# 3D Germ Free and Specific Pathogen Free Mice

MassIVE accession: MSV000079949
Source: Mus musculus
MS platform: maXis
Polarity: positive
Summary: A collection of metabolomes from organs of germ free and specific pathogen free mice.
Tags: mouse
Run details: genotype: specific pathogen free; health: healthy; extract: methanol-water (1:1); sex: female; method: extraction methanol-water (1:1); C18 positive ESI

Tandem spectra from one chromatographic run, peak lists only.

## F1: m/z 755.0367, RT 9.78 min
strong (>30%): 85.099 130.863 175.136 184.075 215.142 234.175 273.192 302.204 663.449 669.449

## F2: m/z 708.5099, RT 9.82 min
strong (>30%): 495.264 551.330 607.394 663.452
medium (5-30%): 184.073 552.338 608.385 609.390 664.459 665.471

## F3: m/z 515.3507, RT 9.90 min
strong (>30%): 515.354
medium (5-30%): 107.092 124.090 134.015 149.019 226.892 361.194 381.797 498.581 513.368

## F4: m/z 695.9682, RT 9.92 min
strong (>30%): 87.044 190.902 200.122 203.126 258.162 261.171 475.284 515.319 559.691 663.457

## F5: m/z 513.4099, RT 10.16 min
strong (>30%): 513.411
medium (5-30%): 207.057 284.261 312.298 347.218 366.228 368.243 457.306 510.552 511.384

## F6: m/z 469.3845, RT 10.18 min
strong (>30%): 469.384
medium (5-30%): 184.887 201.164 296.208 333.314 394.967 396.474 425.431 466.225 466.545

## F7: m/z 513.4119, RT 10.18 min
strong (>30%): 513.408
medium (5-30%): 168.927 187.146 200.863 209.093 381.801 421.512 500.354 511.399 511.469

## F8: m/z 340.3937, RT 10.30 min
strong (>30%): 340.389
medium (5-30%): 95.093 128.104 158.994 160.058 168.891 216.970 251.784 295.189 296.292

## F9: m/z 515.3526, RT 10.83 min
strong (>30%): 515.359
medium (5-30%): 107.966 119.988 121.099 174.883 205.196 237.111 240.965 274.269 469.319

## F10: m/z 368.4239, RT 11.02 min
strong (>30%): 368.425
medium (5-30%): 324.322 325.331
weak (<5%): 136.046 137.112 141.091 163.004 184.190 198.912 348.404

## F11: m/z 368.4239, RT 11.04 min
strong (>30%): 368.426
medium (5-30%): 324.327 325.331
weak (<5%): 110.096 121.062 127.149 183.187 184.891 253.874 349.339

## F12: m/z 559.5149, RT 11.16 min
strong (>30%): 559.512
medium (5-30%): 90.973 200.956 228.972 271.239 285.180 286.050 371.102 397.959 515.312

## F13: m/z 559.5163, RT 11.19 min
strong (>30%): 559.517
medium (5-30%): 106.089 107.968 186.996 359.715 364.978 399.003 515.323 536.347 537.742

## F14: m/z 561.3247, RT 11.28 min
strong (>30%): 559.383 559.517 561.322
medium (5-30%): 134.112 223.112 282.270 457.279 516.322 517.538 558.403

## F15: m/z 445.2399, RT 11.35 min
strong (>30%): 445.239
medium (5-30%): 117.929 176.078 210.896 283.846 341.193 399.238 400.242 442.282 443.255

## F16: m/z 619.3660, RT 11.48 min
strong (>30%): 619.369
medium (5-30%): 121.064 146.915 164.959 417.079 452.989 501.439 571.467 594.892 617.458

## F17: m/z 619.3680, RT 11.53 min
strong (>30%): 619.367
medium (5-30%): 101.061 193.099 205.085 216.917 289.936 497.383 615.592 616.519 617.405

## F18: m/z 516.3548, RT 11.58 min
strong (>30%): 184.891 205.789 307.104 313.174 315.164 343.218 345.172 464.292 469.302 473.274

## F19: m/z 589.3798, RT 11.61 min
strong (>30%): 587.544
medium (5-30%): 135.005 205.108 216.928 226.951 309.802 318.005 371.160 421.232 551.016

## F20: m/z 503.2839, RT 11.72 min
strong (>30%): 503.278
medium (5-30%): 140.065 162.048 180.134 252.882 284.811 371.157 399.223 457.272 501.345

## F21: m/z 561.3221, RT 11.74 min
strong (>30%): 559.377 559.512 561.324
medium (5-30%): 90.979 140.963 282.287 299.302 515.313 559.329 559.760

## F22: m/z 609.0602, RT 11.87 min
strong (>30%): 203.128 347.089 381.313 442.829 606.317 606.373 607.319
medium (5-30%): 176.067 417.247 543.029

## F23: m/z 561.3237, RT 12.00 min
strong (>30%): 559.381 559.514 561.323
medium (5-30%): 176.067 232.036 270.980 392.695 515.318 535.698 556.522

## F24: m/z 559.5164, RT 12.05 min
strong (>30%): 559.520
medium (5-30%): 224.060 226.115 285.818 393.255 477.144 501.458 502.749 515.323 516.315

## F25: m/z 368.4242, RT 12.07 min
strong (>30%): 368.425
medium (5-30%): 324.326 325.323
weak (<5%): 158.964 163.000 163.027 176.920 186.806 256.987 324.761

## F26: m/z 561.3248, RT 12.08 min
strong (>30%): 559.380 559.517 561.322
medium (5-30%): 135.005 268.995 439.268 515.315 557.371 558.512 558.559

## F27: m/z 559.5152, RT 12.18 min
strong (>30%): 158.966 226.953 559.521
medium (5-30%): 95.087 218.921 227.015 355.984 362.790 515.340 557.441

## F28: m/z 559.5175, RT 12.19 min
strong (>30%): 515.318 559.518
medium (5-30%): 158.965 173.118 216.924 218.927 268.060 268.835 357.148 557.435

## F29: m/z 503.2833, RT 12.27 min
strong (>30%): 503.282
medium (5-30%): 107.968 134.027 226.115 255.158 457.273 457.315 458.286 501.317 501.363

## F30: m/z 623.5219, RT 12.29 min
strong (>30%): 623.522
medium (5-30%): 80.914 216.921 226.955 284.966 368.004 393.223 419.161 505.338 620.362

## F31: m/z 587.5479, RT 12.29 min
strong (>30%): 587.547
medium (5-30%): 90.976 125.084 135.003 216.924 242.848 259.124 304.247 421.243 585.530

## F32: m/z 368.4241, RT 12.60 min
strong (>30%): 368.424
medium (5-30%): 183.183 184.887 324.325 325.328 326.331
weak (<5%): 162.056 199.033 237.934 366.361

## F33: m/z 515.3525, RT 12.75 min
strong (>30%): 515.351
medium (5-30%): 90.977 139.074 176.063 209.084 216.920 234.985 252.880 332.842 437.212

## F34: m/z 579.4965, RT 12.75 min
strong (>30%): 579.494
medium (5-30%): 175.037 216.916 282.285 299.308 441.074 524.129 533.330 575.837 577.435

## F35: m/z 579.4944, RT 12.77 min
strong (>30%): 579.496
medium (5-30%): 100.095 200.961 216.924 326.303 444.328 499.274 559.865 577.372 577.437

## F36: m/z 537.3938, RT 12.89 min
strong (>30%): 537.394
medium (5-30%): 102.093 199.036 256.264 281.295 282.275 283.263 284.297 311.293 318.799

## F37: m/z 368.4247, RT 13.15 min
strong (>30%): 368.424
medium (5-30%): 324.326
weak (<5%): 85.104 156.025 160.031 185.897 233.145 284.274 293.028 325.330

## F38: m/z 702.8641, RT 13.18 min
strong (>30%): 90.978 226.952 362.928
medium (5-30%): 158.965 184.079 216.924 218.917 227.960 294.934 430.910

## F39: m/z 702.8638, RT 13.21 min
strong (>30%): 226.951
medium (5-30%): 90.977 158.963 160.963 200.120 227.951 294.940 325.216 362.927 430.912

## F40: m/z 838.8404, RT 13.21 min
strong (>30%): 226.952 362.925 430.914
medium (5-30%): 87.044 158.964 294.943 336.927 498.905 566.885 780.570

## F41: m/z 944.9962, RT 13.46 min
strong (>30%): 190.947 202.124 233.172 245.129 248.900 706.770 725.350 897.267 922.023 944.994

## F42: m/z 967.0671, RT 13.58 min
strong (>30%): 922.004
medium (5-30%): 105.980 179.990 365.973 469.174 493.578 520.467 838.210 867.490 923.009

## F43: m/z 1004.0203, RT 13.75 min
strong (>30%): 943.986
medium (5-30%): 148.052 403.913 827.751 836.168 839.039 851.319 922.000 944.096 944.990

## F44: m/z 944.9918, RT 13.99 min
strong (>30%): 921.997 944.991
medium (5-30%): 276.165 346.943 410.335 421.372 699.559 700.990 887.557 893.014

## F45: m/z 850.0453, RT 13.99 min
strong (>30%): 807.998
medium (5-30%): 91.062 537.234 544.098 589.073 610.723 611.357 614.132 615.927 808.997

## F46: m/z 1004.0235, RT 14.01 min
strong (>30%): 943.990
medium (5-30%): 424.856 453.420 608.794 672.966 813.731 878.267 944.984 946.000 985.196
